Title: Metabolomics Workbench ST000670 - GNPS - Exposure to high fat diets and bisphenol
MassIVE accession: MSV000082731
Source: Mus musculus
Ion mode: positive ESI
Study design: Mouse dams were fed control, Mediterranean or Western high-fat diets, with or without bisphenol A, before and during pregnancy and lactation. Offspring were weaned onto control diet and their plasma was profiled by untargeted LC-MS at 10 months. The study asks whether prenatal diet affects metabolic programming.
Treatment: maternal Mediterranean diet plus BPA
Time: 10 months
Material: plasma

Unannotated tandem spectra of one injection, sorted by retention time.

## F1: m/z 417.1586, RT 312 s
147.115 <7>; 223.048 <4>; 229.000 <7>; 279.111 <6>; 285.280 <3>; 305.032 <3>; 335.176 <6>; 353.139 <6>; 353.181 <7>; 353.327 <4>; 353.360 <60>; 361.096 <11>; 417.157 <100>

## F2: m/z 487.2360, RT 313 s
147.019 <13>; 165.030 <12>; 210.992 <4>; 305.031 <6>; 417.156 <100>; 461.289 <5>; 461.395 <11>; 461.421 <8>; 487.236 <51>

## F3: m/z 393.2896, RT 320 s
121.027 <7>; 149.022 <100>; 150.026 <82>; 151.029 <54>; 167.031 <21>; 168.038 <16>; 169.039 <12>; 171.039 <8>; 195.017 <21>; 195.051 <14>; 219.058 <41>; 237.066 <13>; 279.092 <59>; 393.290 <45>

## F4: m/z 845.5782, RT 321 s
184.072 <6>; 219.174 <5>; 564.342 <4>; 728.521 <5>; 806.564 <11>; 824.511 <16>; 824.578 <47>; 845.577 <100>

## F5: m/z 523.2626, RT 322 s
107.048 <3>; 115.056 <3>; 117.071 <3>; 129.070 <2>; 131.049 <3>; 131.085 <6>; 133.068 <3>; 144.058 <5>; 145.065 <6>; 159.021 <11>; 159.080 <57>; 215.084 <11>; 253.123 <7>; 523.263 <100>

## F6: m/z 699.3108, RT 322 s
119.086 <37>; 120.089 <13>; 144.058 <5>; 159.020 <12>; 159.080 <35>; 184.071 <5>; 253.118 <6>; 386.300 <7>; 523.261 <100>; 523.357 <9>; 653.430 <5>; 654.440 <48>; 654.481 <7>; 657.170 <40>

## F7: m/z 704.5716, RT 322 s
184.073 <35>; 185.076 <14>; 186.077 <9>; 187.080 <2>; 523.265 <4>; 654.425 <2>; 654.444 <4>; 657.170 <3>; 682.379 <2>; 686.558 <2>; 699.501 <23>; 699.528 <4>; 701.564 <2>; 704.567 <100>

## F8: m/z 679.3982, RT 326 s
59.063 <9>; 340.358 <13>; 621.346 <55>; 666.386 <13>; 679.395 <100>

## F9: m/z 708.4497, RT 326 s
88.113 <11>; 340.357 <6>; 525.501 <3>; 619.187 <2>; 621.347 <20>; 649.490 <4>; 679.397 <57>; 679.699 <3>; 708.448 <100>

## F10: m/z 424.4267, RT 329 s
59.062 <71>; 216.978 <10>; 239.149 <20>; 371.309 <10>; 388.245 <43>; 388.353 <100>; 407.326 <20>; 424.429 <12>

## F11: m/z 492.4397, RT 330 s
429.373 <27>; 469.365 <100>; 492.441 <25>

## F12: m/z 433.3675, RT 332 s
81.073 <11>; 127.076 <14>; 149.022 <41>; 149.040 <13>; 163.154 <7>; 209.077 <11>; 233.244 <6>; 279.160 <30>; 289.290 <13>; 307.294 <19>; 352.350 <15>; 391.279 <33>; 391.299 <13>; 433.364 <100>

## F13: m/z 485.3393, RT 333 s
59.062 <19>; 181.113 <11>; 307.308 <26>; 321.240 <15>; 352.352 <12>; 363.283 <12>; 391.287 <38>; 419.357 <78>; 432.386 <13>; 433.355 <13>; 433.374 <100>; 437.363 <13>; 461.359 <50>; 479.371 <60>

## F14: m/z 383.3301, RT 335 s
149.024 <19>; 177.006 <4>; 177.043 <7>; 183.034 <4>; 195.016 <10>; 195.030 <3>; 195.052 <6>; 219.055 <28>; 237.067 <5>; 237.083 <3>; 279.094 <47>; 366.376 <10>; 366.403 <5>; 383.329 <100>

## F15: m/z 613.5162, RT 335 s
149.023 <4>; 167.033 <5>; 279.158 <4>; 327.290 <11>; 366.381 <5>; 383.330 <32>; 391.285 <16>; 436.343 <19>; 436.362 <3>; 436.372 <3>; 505.397 <12>; 505.407 <5>; 505.440 <29>; 613.519 <100>

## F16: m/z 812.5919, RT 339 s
184.074 <42>; 754.535 <54>; 804.550 <100>; 812.597 <29>

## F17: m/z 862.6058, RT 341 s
184.073 <10>; 804.550 <64>; 829.579 <100>; 862.601 <18>

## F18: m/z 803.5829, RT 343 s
219.174 <100>; 220.177 <74>; 221.180 <17>; 620.471 <5>; 744.462 <6>; 754.535 <8>; 786.530 <28>

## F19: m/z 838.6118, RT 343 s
184.072 <19>; 780.551 <100>; 806.504 <11>; 806.556 <9>; 828.548 <21>; 838.601 <29>

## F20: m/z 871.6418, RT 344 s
184.073 <38>; 854.566 <100>

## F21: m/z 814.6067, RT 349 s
184.073 <25>; 756.554 <100>; 780.553 <6>; 781.557 <6>; 792.551 <38>; 814.601 <36>

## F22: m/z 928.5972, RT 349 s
651.533 <17>; 669.482 <20>; 756.552 <4>; 793.477 <18>; 852.550 <100>

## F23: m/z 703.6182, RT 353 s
125.000 <7>; 184.073 <100>; 184.960 <7>; 185.066 <4>; 685.564 <11>; 701.323 <7>

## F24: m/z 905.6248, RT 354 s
627.534 <22>; 628.537 <100>; 888.567 <16>

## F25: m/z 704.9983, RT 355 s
184.074 <100>; 185.076 <18>

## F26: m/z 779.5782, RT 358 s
146.982 <7>; 184.073 <100>; 185.077 <9>; 574.492 <10>; 595.472 <8>; 596.472 <53>; 638.519 <9>; 719.458 <7>; 720.464 <60>; 756.554 <11>; 757.560 <17>; 758.564 <19>; 759.569 <7>; 777.040 <4>

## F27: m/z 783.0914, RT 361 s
184.073 <100>; 185.076 <15>; 781.059 <5>

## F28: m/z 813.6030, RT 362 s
184.072 <14>; 476.313 <4>; 502.327 <39>; 503.334 <7>; 526.328 <14>; 599.504 <9>; 623.507 <5>; 627.535 <14>; 628.539 <31>; 630.513 <9>; 647.502 <35>; 754.509 <6>; 788.550 <100>; 789.040 <11>

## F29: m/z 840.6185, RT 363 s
184.073 <14>; 782.570 <100>; 840.617 <30>

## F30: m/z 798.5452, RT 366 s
184.073 <41>; 391.290 <9>; 583.480 <5>; 625.511 <5>; 635.501 <6>; 756.556 <55>; 766.576 <77>; 776.511 <6>; 776.570 <100>

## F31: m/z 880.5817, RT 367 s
184.074 <20>; 185.076 <5>; 809.579 <100>; 880.575 <29>

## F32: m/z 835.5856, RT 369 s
184.073 <14>; 185.076 <4>; 645.485 <25>; 769.476 <24>; 828.549 <82>; 835.594 <100>

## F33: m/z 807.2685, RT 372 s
125.000 <8>; 184.073 <100>; 184.960 <5>; 185.076 <21>; 804.987 <14>

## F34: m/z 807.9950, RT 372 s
125.000 <5>; 184.073 <100>; 185.076 <26>; 804.984 <5>

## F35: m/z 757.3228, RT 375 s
184.073 <100>

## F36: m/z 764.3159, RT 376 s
184.073 <33>; 579.533 <23>; 623.502 <100>; 758.567 <18>

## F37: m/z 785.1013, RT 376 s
184.074 <100>; 185.076 <28>; 186.078 <15>; 623.502 <11>; 764.522 <8>

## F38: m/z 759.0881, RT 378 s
86.098 <5>; 125.000 <11>; 184.073 <100>; 184.961 <6>; 185.076 <18>; 756.142 <4>; 757.141 <6>

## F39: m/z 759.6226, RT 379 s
125.000 <8>; 184.073 <100>; 184.864 <4>; 184.960 <7>; 185.075 <33>; 757.142 <19>

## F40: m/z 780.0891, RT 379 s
184.073 <75>; 185.077 <14>; 186.078 <9>; 575.504 <5>; 597.487 <19>; 721.478 <26>; 758.569 <60>; 759.573 <70>; 760.575 <38>; 761.578 <100>

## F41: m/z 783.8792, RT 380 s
125.000 <6>; 184.073 <100>; 185.076 <30>; 781.063 <9>

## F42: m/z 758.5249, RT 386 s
125.000 <8>; 184.073 <100>; 184.864 <5>; 184.960 <8>; 185.065 <7>; 185.167 <7>; 496.340 <6>; 756.141 <20>

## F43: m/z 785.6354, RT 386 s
125.000 <7>; 184.073 <100>; 184.961 <6>; 185.076 <30>; 783.074 <16>

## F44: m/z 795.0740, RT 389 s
184.074 <57>; 579.535 <86>; 778.560 <11>; 782.570 <100>; 784.582 <20>; 785.589 <5>; 786.593 <5>

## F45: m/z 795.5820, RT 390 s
184.073 <10>; 579.535 <100>; 747.494 <4>; 778.560 <13>; 782.568 <6>; 784.586 <32>; 785.588 <8>; 795.583 <29>

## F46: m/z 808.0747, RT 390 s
125.000 <5>; 184.073 <100>; 184.961 <6>; 805.997 <17>

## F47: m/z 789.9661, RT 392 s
184.073 <71>; 185.076 <4>; 186.077 <5>; 339.290 <13>; 625.518 <100>; 649.518 <18>; 766.552 <48>

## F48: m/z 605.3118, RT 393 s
117.010 <6>; 149.023 <18>; 167.033 <4>; 209.085 <2>; 279.161 <2>; 347.173 <1>; 391.283 <3>; 441.289 <1>; 575.305 <32>; 605.313 <100>

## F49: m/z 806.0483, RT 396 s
184.073 <100>; 623.500 <9>; 747.492 <12>; 784.584 <23>; 785.588 <14>; 786.589 <6>; 792.589 <83>

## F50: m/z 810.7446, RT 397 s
125.000 <5>; 184.073 <100>; 184.961 <4>; 185.076 <15>; 186.078 <6>; 808.001 <12>; 808.581 <4>

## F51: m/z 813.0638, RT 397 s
184.073 <100>; 185.076 <23>; 186.077 <10>; 810.597 <42>

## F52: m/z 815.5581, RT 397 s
184.073 <27>; 185.077 <8>; 186.078 <5>; 812.607 <100>; 813.607 <88>

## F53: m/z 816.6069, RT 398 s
184.073 <70>; 675.538 <8>; 758.568 <37>; 782.564 <4>; 808.585 <100>; 812.605 <32>; 813.612 <25>

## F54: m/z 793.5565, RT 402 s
184.073 <100>; 185.077 <10>; 609.523 <88>; 652.538 <36>; 734.572 <5>; 735.572 <13>; 750.543 <54>; 760.585 <38>; 761.588 <10>

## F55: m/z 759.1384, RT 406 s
184.074 <100>; 185.077 <7>

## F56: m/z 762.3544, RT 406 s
125.000 <5>; 184.073 <100>; 185.076 <37>; 186.078 <19>; 759.572 <6>; 760.150 <8>

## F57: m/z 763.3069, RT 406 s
184.074 <100>; 185.077 <34>; 186.078 <21>

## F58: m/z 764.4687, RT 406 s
184.073 <100>; 185.076 <45>; 186.077 <38>; 187.080 <6>; 579.532 <7>; 762.586 <15>

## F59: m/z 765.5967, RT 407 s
184.073 <26>; 185.077 <15>; 186.077 <16>; 187.080 <5>; 579.534 <4>; 580.535 <5>; 625.517 <1>; 762.590 <3>; 763.595 <24>; 765.599 <100>

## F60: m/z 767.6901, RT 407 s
184.073 <58>; 185.076 <5>; 339.294 <7>; 580.543 <6>; 625.519 <100>; 626.522 <78>; 627.532 <10>; 707.511 <5>; 758.567 <16>; 760.584 <12>; 764.593 <11>; 764.633 <5>; 765.597 <48>

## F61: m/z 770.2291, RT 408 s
184.073 <100>; 185.076 <6>; 625.520 <5>; 626.519 <10>; 629.538 <6>; 760.584 <53>; 761.587 <87>; 762.590 <56>; 763.593 <7>; 767.562 <20>; 768.581 <5>

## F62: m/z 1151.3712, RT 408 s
184.073 <32>; 760.583 <68>; 761.585 <49>; 762.590 <26>; 770.602 <100>; 782.565 <41>; 783.569 <10>

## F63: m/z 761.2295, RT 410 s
125.000 <8>; 184.073 <100>; 184.960 <6>; 185.075 <24>; 759.150 <11>

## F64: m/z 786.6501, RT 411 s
125.000 <6>; 184.073 <100>; 184.960 <6>; 784.083 <15>

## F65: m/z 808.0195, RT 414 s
184.073 <72>; 185.077 <5>; 577.519 <53>; 625.514 <6>; 718.544 <24>; 749.511 <8>; 786.599 <79>; 787.603 <100>; 788.604 <37>

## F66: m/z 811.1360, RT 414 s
125.000 <8>; 184.073 <100>; 184.961 <5>; 185.076 <17>; 809.010 <8>

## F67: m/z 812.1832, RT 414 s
184.073 <100>; 185.076 <25>; 186.078 <6>; 810.000 <4>

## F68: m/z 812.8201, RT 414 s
184.074 <100>; 185.077 <39>; 186.078 <15>; 810.004 <9>

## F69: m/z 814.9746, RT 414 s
184.074 <84>; 185.077 <27>; 186.078 <15>; 812.608 <100>

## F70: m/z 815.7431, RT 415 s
184.073 <92>; 185.077 <34>; 186.078 <35>; 187.082 <8>; 786.600 <10>; 810.602 <10>; 812.609 <100>

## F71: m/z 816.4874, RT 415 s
184.073 <34>; 185.077 <17>; 186.077 <20>; 187.082 <5>; 786.601 <24>; 787.606 <18>; 810.607 <7>; 811.587 <6>; 812.609 <34>; 814.612 <100>

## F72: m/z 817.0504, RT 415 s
184.073 <60>; 185.076 <28>; 186.077 <23>; 187.085 <14>; 627.544 <32>; 786.587 <19>; 786.612 <26>; 787.607 <39>; 810.588 <35>; 811.609 <37>; 811.628 <18>; 812.613 <43>; 814.609 <100>; 814.630 <13>

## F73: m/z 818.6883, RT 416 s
184.073 <21>; 677.551 <6>; 810.602 <100>; 815.619 <5>; 816.612 <7>

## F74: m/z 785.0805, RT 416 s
184.073 <100>; 185.076 <8>

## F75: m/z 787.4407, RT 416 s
125.000 <8>; 184.073 <100>; 184.960 <7>; 185.075 <29>; 785.081 <20>

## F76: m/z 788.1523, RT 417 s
125.000 <5>; 184.074 <100>; 185.076 <29>; 186.078 <7>

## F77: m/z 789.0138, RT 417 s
184.074 <100>; 185.077 <29>; 186.078 <11>

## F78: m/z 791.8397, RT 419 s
167.055 <8>; 184.072 <93>; 185.076 <50>; 186.077 <58>; 187.079 <19>; 299.062 <98>; 344.971 <13>; 359.030 <17>; 415.037 <20>; 503.107 <31>; 519.132 <25>; 536.164 <100>; 629.593 <32>; 651.535 <98>

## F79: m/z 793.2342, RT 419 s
184.072 <12>; 186.077 <5>; 651.535 <23>; 652.536 <44>; 791.613 <100>

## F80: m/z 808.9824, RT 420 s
146.981 <5>; 184.073 <100>; 185.076 <5>; 603.533 <6>; 625.514 <24>; 626.518 <15>; 653.548 <8>; 749.506 <25>; 750.510 <20>; 786.600 <22>; 787.602 <19>; 788.607 <10>; 789.610 <5>; 794.604 <92>

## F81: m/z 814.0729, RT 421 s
184.073 <100>; 185.076 <19>; 186.077 <6>; 808.582 <6>; 809.586 <6>

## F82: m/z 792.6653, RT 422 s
184.073 <12>; 185.077 <4>; 651.534 <16>; 790.613 <100>

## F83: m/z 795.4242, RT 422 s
184.073 <33>; 654.554 <20>; 786.601 <100>; 787.604 <41>; 790.615 <5>; 792.590 <8>

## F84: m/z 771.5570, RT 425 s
184.073 <22>; 341.304 <15>; 627.535 <100>; 629.543 <6>; 630.550 <40>; 768.554 <38>; 771.560 <11>

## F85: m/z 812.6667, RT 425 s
125.000 <5>; 184.074 <100>; 184.961 <5>; 185.076 <8>; 810.013 <15>

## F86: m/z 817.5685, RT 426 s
184.074 <72>; 812.616 <100>

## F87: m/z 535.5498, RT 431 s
252.269 <8>; 253.273 <7>; 264.269 <93>; 265.273 <100>; 282.279 <12>; 283.283 <14>; 505.513 <7>; 517.518 <22>

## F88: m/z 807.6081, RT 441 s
184.073 <45>; 185.076 <10>; 579.534 <10>; 624.568 <19>; 720.549 <6>; 748.558 <31>; 764.605 <100>

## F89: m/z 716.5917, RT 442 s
184.073 <36>; 280.117 <3>; 335.255 <3>; 336.176 <3>; 337.274 <69>; 339.286 <6>; 477.358 <3>; 599.503 <61>; 607.320 <40>; 617.512 <41>; 634.538 <39>; 716.592 <100>

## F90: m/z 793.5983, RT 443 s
125.000 <4>; 184.074 <100>; 524.371 <5>; 788.614 <85>

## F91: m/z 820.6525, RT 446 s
184.073 <42>; 185.076 <7>; 186.078 <5>; 679.564 <5>; 762.599 <18>; 790.620 <5>; 791.624 <100>
